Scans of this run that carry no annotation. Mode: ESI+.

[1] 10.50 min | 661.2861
data <- data.frame(mz = c(625.209, 269.113, 399.020, 371.115, 339.042, 596.237, 615.201, 518.199, 611.221, 245.097, 271.133, 397.104),
  intensity = c(100, 40, 26, 20, 13, 13, 11, 9, 9, 7, 5, 4))

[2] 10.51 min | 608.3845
data <- data.frame(mz = c(547.138, 309.065, 503.054, 265.088, 353.000, 221.064, 177.111, 397.009, 459.140, 441.105, 485.066, 573.192, 327.062, 371.054, 414.845, 561.934, 415.427, 283.195, 561.122, 219.168, 563.002, 267.252, 529.154, 223.216, 175.185, 571.211, 572.398, 311.320, 523.941, 542.577, 462.771, 567.674, 560.345, 466.190),
  intensity = c(100, 68, 63, 59, 57, 46, 39, 39, 35, 31, 29, 26, 25, 23, 20, 17, 15, 15, 13, 12, 12, 12, 10, 10, 9, 7, 6, 6, 5, 5, 5, 5, 4, 4))

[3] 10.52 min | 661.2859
data <- data.frame(mz = c(625.161, 269.182, 399.121, 371.052, 596.253, 339.044, 615.211, 611.165, 518.158, 245.115, 271.184),
  intensity = c(100, 35, 25, 22, 12, 12, 10, 9, 8, 7, 5))

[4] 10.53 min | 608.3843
data <- data.frame(mz = c(547.241, 503.240, 309.165, 353.061, 265.048, 221.078, 397.085, 177.103, 573.077, 415.076, 562.873, 561.736, 459.345, 485.068, 355.195, 327.229, 441.047, 371.391, 283.053, 570.877, 223.238, 253.032, 529.014, 533.550, 263.036, 560.814, 579.383, 550.810, 577.041, 496.307, 219.187, 551.846, 565.076, 545.084, 566.778, 506.742),
  intensity = c(100, 65, 54, 54, 52, 35, 32, 30, 29, 23, 19, 19, 16, 16, 16, 16, 15, 15, 11, 11, 11, 10, 9, 9, 8, 8, 8, 7, 7, 7, 7, 7, 7, 6, 6, 6))

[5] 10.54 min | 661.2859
data <- data.frame(mz = c(625.163, 269.107, 399.074, 371.062, 615.286, 339.018, 596.120, 518.232, 245.171, 611.222, 617.158, 397.088, 597.185, 271.212, 372.892, 626.066, 583.236),
  intensity = c(100, 44, 28, 19, 12, 11, 11, 9, 9, 9, 7, 5, 5, 4, 4, 4, 4))

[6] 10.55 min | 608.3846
data <- data.frame(mz = c(547.401, 353.188, 561.282, 265.163, 309.207, 177.076, 563.018, 355.282, 442.220, 562.285, 573.216, 571.279, 308.666, 546.808, 503.452, 502.934, 440.802, 415.226, 548.107, 569.041, 262.975, 572.376, 529.116, 356.328, 465.032, 225.104, 397.437, 394.403, 396.913, 534.395, 560.455, 425.232, 221.176, 507.030, 460.540, 567.676),
  intensity = c(100, 85, 73, 72, 64, 59, 54, 48, 47, 42, 39, 39, 35, 34, 34, 31, 31, 30, 25, 24, 23, 23, 21, 21, 19, 19, 18, 17, 17, 17, 16, 16, 15, 15, 15, 15))

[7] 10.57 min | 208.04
data <- data.frame(mz = c(127.135, 166.928, 160.953, 166.071, 147.070, 164.120, 162.093, 165.048, 151.152, 123.162, 163.075, 171.197, 143.120, 179.200, 175.140, 149.019, 146.010, 185.799),
  intensity = c(100, 95, 57, 50, 37, 27, 20, 19, 18, 16, 15, 8, 5, 5, 5, 4, 4, 4))

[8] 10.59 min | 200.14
data <- data.frame(mz = c(158.973, 171.088, 158.042),
  intensity = c(100, 13, 12))

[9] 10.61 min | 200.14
data <- data.frame(mz = c(200.143, 158.962, 158.036, 171.119),
  intensity = c(100, 35, 4, 4))

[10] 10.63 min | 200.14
data <- data.frame(mz = c(200.140, 158.925, 158.011, 171.117),
  intensity = c(100, 82, 10, 5))

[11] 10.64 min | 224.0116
data <- data.frame(mz = c(182.907, 163.112, 181.957, 164.164, 177.147, 167.058, 178.013, 195.021, 184.001),
  intensity = c(100, 90, 17, 11, 8, 7, 6, 6, 5))

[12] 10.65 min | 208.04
data <- data.frame(mz = c(166.836, 127.112, 160.991, 165.921, 147.099, 165.046, 122.149, 151.078, 164.162, 157.061, 171.200, 163.125, 148.981, 131.166, 133.177, 145.087, 162.122, 89.119, 179.195, 178.089, 121.076, 153.148, 173.078, 156.117, 160.078),
  intensity = c(100, 92, 63, 40, 30, 25, 24, 23, 23, 18, 15, 14, 14, 14, 13, 13, 9, 8, 7, 7, 6, 6, 4, 4, 4))

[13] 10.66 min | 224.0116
data <- data.frame(mz = c(182.947, 163.082, 182.019, 164.080, 177.050, 167.097, 149.000, 181.057),
  intensity = c(100, 85, 22, 14, 11, 10, 6, 5))

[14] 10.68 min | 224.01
data <- data.frame(mz = c(182.908, 163.108, 182.034, 164.080, 167.089, 177.071, 149.110, 187.190),
  intensity = c(100, 88, 15, 11, 11, 6, 5, 4))

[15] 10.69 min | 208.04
data <- data.frame(mz = c(127.121, 166.989, 161.013, 166.121, 164.085, 147.120, 133.126, 151.044, 177.828, 174.981, 165.213, 123.153, 131.117, 162.001, 136.989, 175.991, 145.118, 117.139, 180.102, 172.112, 122.100, 119.109, 163.195, 134.136, 181.095, 171.098, 149.086, 168.173),
  intensity = c(100, 72, 65, 44, 26, 22, 18, 17, 14, 14, 13, 10, 10, 10, 9, 9, 9, 9, 7, 7, 7, 6, 6, 6, 6, 5, 4, 4))

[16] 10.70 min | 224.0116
data <- data.frame(mz = c(182.888, 163.103, 182.007, 164.165, 167.076, 177.076, 186.988),
  intensity = c(100, 95, 16, 12, 9, 9, 8))

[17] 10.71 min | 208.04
data <- data.frame(mz = c(166.890, 127.082, 161.016, 165.888, 147.180, 164.962, 164.081, 151.200, 171.188, 131.158, 117.122, 123.127, 175.119, 162.955, 145.129, 178.127, 175.966, 122.133, 168.138, 133.028, 171.888, 179.975, 181.142, 179.218),
  intensity = c(100, 97, 66, 30, 29, 22, 18, 18, 17, 13, 13, 13, 12, 11, 7, 7, 6, 6, 6, 5, 5, 5, 5, 4))

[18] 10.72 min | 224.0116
data <- data.frame(mz = c(163.093, 182.893, 182.010, 164.134, 167.048, 177.145, 149.051),
  intensity = c(100, 86, 14, 13, 9, 7, 6))

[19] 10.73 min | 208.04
data <- data.frame(mz = c(166.931, 160.998, 147.157, 166.007, 150.946, 131.097, 117.038, 164.170, 165.013, 175.049, 139.022, 179.007, 162.092, 178.121, 171.071, 135.130, 149.000, 144.996, 156.170, 148.006, 119.004, 174.183, 133.152, 109.124, 181.234, 159.036, 88.980, 162.820, 107.079, 142.938),
  intensity = c(100, 63, 36, 35, 29, 28, 22, 18, 14, 12, 11, 11, 10, 9, 9, 9, 8, 8, 7, 7, 7, 7, 6, 5, 5, 5, 5, 5, 5, 4))

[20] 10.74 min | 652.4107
data <- data.frame(mz = c(547.150, 591.173, 440.993, 353.108, 265.011, 308.983, 485.028, 397.134, 617.142, 220.975, 503.152, 415.312, 371.246, 459.241, 219.158, 311.131, 606.690, 605.914, 529.220, 327.225, 609.808, 223.195, 610.395, 523.060, 283.010, 399.048, 267.246, 615.075, 505.477, 603.055, 605.271, 611.000, 597.189, 306.887, 587.800, 262.948),
  intensity = c(100, 88, 86, 77, 76, 70, 70, 61, 57, 44, 36, 28, 27, 25, 21, 18, 17, 17, 17, 14, 13, 13, 11, 11, 11, 10, 10, 9, 8, 8, 8, 8, 8, 8, 7, 7))

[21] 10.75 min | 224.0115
data <- data.frame(mz = c(163.106, 182.893, 164.111, 181.965, 177.065, 167.121, 149.099),
  intensity = c(100, 72, 18, 13, 10, 6, 6))

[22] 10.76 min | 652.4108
data <- data.frame(mz = c(591.179, 353.010, 547.143, 396.946, 309.016, 265.233, 441.055, 617.237, 221.027, 485.044, 503.187, 415.242, 604.943, 611.066, 218.937, 371.287, 327.213, 459.170, 529.184, 616.698, 311.237, 573.120, 607.232, 223.119, 590.300, 506.863, 609.953, 614.974, 605.783, 399.022, 584.737, 267.136, 283.215, 530.180, 239.252, 623.851),
  intensity = c(100, 80, 74, 61, 57, 56, 51, 43, 41, 39, 38, 27, 24, 21, 20, 20, 19, 17, 16, 14, 13, 12, 12, 11, 11, 11, 10, 9, 9, 9, 9, 8, 8, 8, 7, 7))

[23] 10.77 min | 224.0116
data <- data.frame(mz = c(163.125, 182.904, 164.122, 167.133, 181.999, 181.001, 149.027),
  intensity = c(100, 76, 15, 11, 10, 5, 4))

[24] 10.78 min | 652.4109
data <- data.frame(mz = c(265.124, 617.137, 353.205, 547.117, 309.074, 441.053, 397.172, 221.174, 591.156, 606.839, 503.205, 415.148, 485.145, 605.947, 529.138, 370.955, 459.179, 572.844, 605.203, 615.086, 609.339, 327.274, 609.911, 267.207, 608.390, 589.085, 311.290, 358.156, 398.316, 506.764, 583.016, 577.312, 218.940, 593.418, 469.259, 625.916),
  intensity = c(100, 96, 89, 87, 81, 77, 72, 59, 54, 46, 44, 42, 38, 33, 30, 28, 26, 26, 24, 23, 22, 20, 19, 17, 15, 14, 14, 14, 14, 13, 13, 13, 13, 12, 12, 12))

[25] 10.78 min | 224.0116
data <- data.frame(mz = c(163.074, 182.950, 164.111, 167.070, 182.096, 177.086, 180.990),
  intensity = c(100, 73, 14, 10, 10, 5, 5))

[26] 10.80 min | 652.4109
data <- data.frame(mz = c(604.887, 591.100, 547.379, 308.985, 397.061, 605.936, 264.939, 485.055, 221.060, 610.407, 353.070, 606.512, 617.182, 503.272, 561.558, 607.283, 614.987, 559.397, 529.275, 414.994, 616.320, 441.220, 599.142, 371.198, 620.120, 496.531, 460.351, 327.332, 504.957, 587.828, 484.460, 597.028, 531.200, 507.979, 611.045, 546.648),
  intensity = c(100, 100, 96, 84, 84, 78, 74, 60, 55, 53, 52, 52, 52, 42, 39, 35, 33, 33, 32, 31, 30, 28, 28, 28, 26, 25, 24, 23, 23, 22, 21, 21, 20, 19, 18, 18))

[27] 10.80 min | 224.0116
data <- data.frame(mz = c(163.084, 182.877, 164.144, 182.016, 167.052),
  intensity = c(100, 65, 19, 11, 8))

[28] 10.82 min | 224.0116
data <- data.frame(mz = c(163.097, 182.983, 164.123, 167.080, 182.016, 181.134, 149.190),
  intensity = c(100, 61, 19, 7, 7, 5, 4))

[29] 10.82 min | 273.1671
data <- data.frame(mz = c(230.859, 231.907, 213.842, 215.024, 237.246, 227.030, 232.900, 230.027, 226.093, 234.063, 212.068, 228.058, 204.223, 199.112, 219.105, 242.243, 189.079, 245.303, 183.024),
  intensity = c(100, 77, 26, 24, 23, 20, 16, 14, 11, 10, 9, 7, 7, 6, 5, 5, 4, 4, 4))

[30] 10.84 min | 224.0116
data <- data.frame(mz = c(163.078, 182.958, 164.199, 167.067, 181.974),
  intensity = c(100, 53, 15, 13, 8))

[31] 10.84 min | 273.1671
data <- data.frame(mz = c(230.871, 231.867, 232.854, 213.950, 237.203, 227.120, 228.149, 215.011, 226.213, 236.110, 245.053, 241.056, 205.119, 230.012, 246.026, 251.210),
  intensity = c(100, 61, 19, 18, 15, 15, 14, 13, 8, 8, 8, 7, 6, 6, 5, 4))

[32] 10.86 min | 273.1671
data <- data.frame(mz = c(230.896, 231.897, 213.881, 232.923, 215.122, 210.962, 227.024, 212.952, 237.141, 199.090, 211.954, 224.913, 228.278, 196.091),
  intensity = c(100, 48, 21, 18, 12, 10, 9, 8, 7, 6, 6, 5, 4, 4))

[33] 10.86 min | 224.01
data <- data.frame(mz = c(163.142, 182.878, 164.114, 167.078, 181.948, 177.141),
  intensity = c(100, 55, 18, 11, 10, 5))

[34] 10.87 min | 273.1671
data <- data.frame(mz = c(230.916, 231.938, 232.895, 227.035, 213.881, 237.040, 215.089, 227.895, 229.160, 213.187, 230.146, 209.229, 191.044, 175.088, 201.022),
  intensity = c(100, 57, 26, 23, 21, 15, 13, 8, 7, 7, 5, 5, 4, 4, 4))

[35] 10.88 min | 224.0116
data <- data.frame(mz = c(163.104, 182.908, 164.126, 167.088, 181.977, 181.050),
  intensity = c(100, 48, 18, 11, 7, 5))

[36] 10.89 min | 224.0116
data <- data.frame(mz = c(163.064, 182.931, 164.130, 167.046, 182.040),
  intensity = c(100, 43, 15, 10, 8))

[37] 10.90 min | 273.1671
data <- data.frame(mz = c(231.841, 230.959, 213.890, 233.031, 237.036, 227.187, 244.056, 214.912, 228.861, 245.065, 243.166, 241.140, 228.066, 205.216, 187.095, 226.215, 208.944, 219.213, 217.076, 182.996, 211.193, 203.256, 233.828),
  intensity = c(100, 91, 35, 30, 20, 18, 13, 13, 12, 12, 9, 8, 7, 6, 6, 6, 5, 5, 5, 5, 5, 5, 5))

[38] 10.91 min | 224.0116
data <- data.frame(mz = c(163.117, 182.970, 164.070, 181.962, 167.065, 181.053),
  intensity = c(100, 42, 15, 10, 9, 4))

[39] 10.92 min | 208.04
data <- data.frame(mz = c(127.116, 131.086, 166.914, 166.165, 160.953, 162.077, 117.009, 132.105, 149.121, 133.152, 165.099, 174.840, 151.087),
  intensity = c(100, 94, 31, 27, 22, 20, 12, 10, 6, 5, 5, 4, 4))

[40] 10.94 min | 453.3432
data <- data.frame(mz = c(336.195, 209.174, 226.205, 210.143, 417.272, 337.162, 335.230, 227.161, 418.269, 228.146, 182.148, 343.249, 309.288, 326.242, 308.263),
  intensity = c(100, 71, 65, 43, 32, 17, 13, 10, 10, 10, 7, 5, 5, 5, 4))

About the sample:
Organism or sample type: Thalassiosira pseudonana
Instrument: Thermo Scientific LTQ FT Ultra
Study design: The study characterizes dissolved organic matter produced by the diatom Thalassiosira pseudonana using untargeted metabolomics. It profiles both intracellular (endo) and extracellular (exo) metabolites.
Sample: method: reverse phase LC, LTQ FT Ultra, ESI positive; extract: 90:10 water:acetonitrile
Project: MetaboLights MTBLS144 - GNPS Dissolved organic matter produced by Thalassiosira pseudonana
